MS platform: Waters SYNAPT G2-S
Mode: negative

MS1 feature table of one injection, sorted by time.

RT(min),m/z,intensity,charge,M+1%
12.84,515.128,5.9e2,-,-
12.84,425.256,5.9e2,-,-
12.84,409.308,5.3e2,-,-
12.84,570.823,4.8e2,-,-
12.84,132.900,3.1e2,-,-
12.84,774.798,2.8e2,-,-
12.84,294.181,2.7e2,-,-
12.84,486.859,2.3e2,-,-
12.84,492.362,2.0e2,-,-
12.84,615.069,1.7e2,-,-
12.90,599.092,5.5e2,-,-
12.90,406.853,4.7e2,-,-
12.90,377.159,3.8e2,-,-
12.90,476.838,3.6e2,-,-
12.90,658.737,3.6e2,-,-
12.90,142.996,2.9e2,-,-
12.90,444.931,2.0e2,-,-
12.98,136.892,1.4e3,-,-
12.98,628.780,4.0e2,-,-
12.98,338.864,3.6e2,-,-
12.98,311.201,3.4e2,-,-
12.98,757.829,3.1e2,-,-
12.98,369.125,2.9e2,-,-
13.04,239.067,4.6e2,-,-
13.04,197.991,3.1e2,-,-
13.04,796.712,2.4e2,-,-
13.12,395.128,4.7e2,-,-
13.12,502.841,4.6e2,-,-
13.12,485.879,4.5e2,-,-
13.12,848.710,4.1e2,-,-
13.12,726.721,3.7e2,-,-
13.12,324.889,3.3e2,-,-
13.12,754.729,3.2e2,-,-
13.18,351.219,1.0e3,-,-
13.18,474.840,7.1e2,-,-
13.18,516.817,6.2e2,-,-
13.18,447.143,5.5e2,-,-
13.18,794.707,4.4e2,-,-
13.18,307.194,4.4e2,-,-
13.18,752.732,4.2e2,-,-
13.18,349.910,4.0e2,-,-
13.18,735.063,3.1e2,-,-
13.18,151.012,3.0e2,-,-
13.18,798.710,2.3e2,-,-
13.18,810.684,1.8e2,-,-
13.26,804.736,2.1e3,-,-
13.26,500.842,2.0e3,-,-
13.26,652.789,1.6e3,1,28
13.26,736.751,1.4e3,-,-
13.26,129.976,1.0e3,-,-
13.26,584.803,1.0e3,-,-
13.26,668.764,9.8e2,-,-
13.26,486.867,8.4e2,-,-
13.26,432.855,8.0e2,-,-
13.26,806.737,7.9e2,-,-
13.26,469.897,7.2e2,-,-
13.26,710.748,6.7e2,-,-
13.26,764.763,6.5e2,-,-
13.26,738.753,6.3e2,-,-
13.26,696.772,6.0e2,-,-
13.26,125.929,4.7e2,-,-
13.26,822.715,4.5e2,-,-
13.26,780.774,4.4e2,1,62
13.26,254.905,4.4e2,-,-
13.26,712.746,4.3e2,-,-
13.26,849.765,3.7e2,-,-
13.26,596.834,3.7e2,-,-
13.26,408.850,3.0e2,-,-
13.26,417.898,2.9e2,-,-
13.31,842.774,1.6e3,-,-
13.31,746.784,1.5e3,-,-
13.31,706.803,1.2e3,-,-
13.31,846.721,1.2e3,1,24
13.31,841.777,1.1e3,-,-
13.31,762.761,1.1e3,-,-
13.31,196.947,9.4e2,-,-
13.31,626.787,8.6e2,-,-
13.31,778.736,8.5e2,-,-
13.31,806.784,7.4e2,1,53
13.31,542.826,6.9e2,-,-
13.31,558.801,6.5e2,-,-
13.31,832.744,5.8e2,-,-
13.31,815.771,5.3e2,-,-
13.31,780.732,5.1e2,-,-
13.31,628.786,5.0e2,-,-
13.31,364.870,4.9e2,-,-
13.31,586.801,4.3e2,-,-
13.31,392.877,4.0e2,-,-
13.31,114.989,4.0e2,-,-
13.31,841.281,3.7e2,-,-
13.31,602.775,1.9e2,-,-
13.37,102.957,1.9e3,-,-
13.37,374.904,1.8e3,-,-
13.45,325.183,2.2e3,-,-
13.45,134.865,1.2e3,-,-
13.45,310.856,8.9e2,-,-
13.45,146.923,8.5e2,-,-
13.45,132.868,7.2e2,-,-
13.51,268.867,1.9e3,-,-
13.51,194.905,1.8e3,-,-
13.51,279.613,1.3e3,-,-
13.51,270.864,5.7e2,-,-
13.51,166.924,3.7e2,-,-
13.51,339.911,3.4e2,-,-
13.51,372.903,2.8e2,-,-
13.59,117.928,2.0e3,-,-
13.59,168.989,1.3e3,-,-
13.59,224.061,1.2e3,-,-
13.59,149.994,9.9e2,-,-
13.59,184.877,8.9e2,-,-
13.59,173.871,8.7e2,-,-
13.59,245.066,6.2e2,-,-
13.59,238.077,6.0e2,-,-
13.65,246.075,7.0e2,-,-
13.65,326.903,5.4e2,-,-
13.65,258.915,5.3e2,-,-
13.65,394.889,5.0e2,-,-
13.65,221.877,4.2e2,-,-
13.65,339.826,3.7e2,-,-
13.65,440.890,2.9e2,-,-
13.73,307.855,1.7e3,1,17
13.73,291.882,1.1e3,-,-
13.73,263.865,9.7e2,-,-
13.73,166.910,7.7e2,-,-
13.73,407.814,6.3e2,-,-
13.73,185.884,6.1e2,-,-
13.73,229.874,5.6e2,-,-
13.73,233.930,5.5e2,-,-
13.73,311.831,5.5e2,-,-
13.73,247.893,4.7e2,-,-
13.73,178.977,3.9e2,-,-
13.73,375.843,3.3e2,-,-
13.73,379.819,3.2e2,-,-
13.73,162.933,3.2e2,-,-
13.73,187.881,2.1e2,-,-
13.73,215.868,2.1e2,-,-
13.73,575.792,2.1e2,-,-
13.73,304.870,1.5e2,-,-
13.78,262.857,1.9e3,-,-
13.78,167.918,1.2e3,-,-
13.78,350.857,1.1e3,-,-
13.78,278.852,9.5e2,-,-
13.78,143.935,9.4e2,-,-
13.78,294.829,8.9e2,-,-
13.78,135.902,8.4e2,-,-
13.78,237.907,7.3e2,-,-
13.78,482.810,7.2e2,-,-
13.78,359.870,6.7e2,-,-
13.78,218.868,6.4e2,-,-
13.78,117.936,6.2e2,-,-
13.78,443.829,6.0e2,-,-
13.78,206.972,5.9e2,-,-
13.78,427.857,5.9e2,-,-
13.78,605.754,5.5e2,-,-
13.78,225.897,4.9e2,-,-
13.78,527.815,4.6e2,-,-
13.78,550.798,4.6e2,-,-
13.78,439.887,4.5e2,-,-
13.78,395.781,4.4e2,-,-
13.78,354.833,4.2e2,-,-
13.78,495.740,3.8e2,-,-
13.78,595.697,3.6e2,-,-
13.78,329.837,3.2e2,-,-
13.78,437.846,2.8e2,-,-
13.78,634.754,2.7e2,-,-
13.78,273.889,2.4e2,-,-
13.78,226.877,2.2e2,-,-
13.78,357.869,2.2e2,-,-
13.78,274.857,2.2e2,-,-
13.78,153.920,2.2e2,-,-
13.78,231.872,2.2e2,-,-
13.78,206.849,2.1e2,-,-
13.78,508.766,2.0e2,-,-
13.78,199.941,1.9e2,-,-
13.78,505.835,1.5e2,-,-
13.78,627.777,1.4e2,-,-
13.78,188.933,1.3e2,-,-
13.84,424.816,1.9e3,1,15
13.84,207.931,1.8e3,-,-
13.84,488.827,1.2e3,1,18
13.84,163.941,1.0e3,-,-
13.84,149.908,8.6e2,-,-
13.84,323.855,7.9e2,-,-
13.84,161.926,6.8e2,-,-
13.84,418.844,6.5e2,-,-
13.84,618.786,5.8e2,-,-
13.84,290.885,4.9e2,-,-
13.84,342.824,4.7e2,-,-
13.84,227.885,4.5e2,-,-
13.84,531.751,4.4e2,-,-
13.84,463.767,4.4e2,-,-
13.84,191.935,4.3e2,-,-
13.84,456.790,3.4e2,-,-
13.84,452.812,3.2e2,-,-
13.84,369.861,2.8e2,-,-
13.84,264.872,2.6e2,-,-
13.84,410.811,2.4e2,-,-
13.84,162.982,1.8e2,-,-
13.84,595.804,1.8e2,-,-
13.92,492.805,9.5e2,1,30
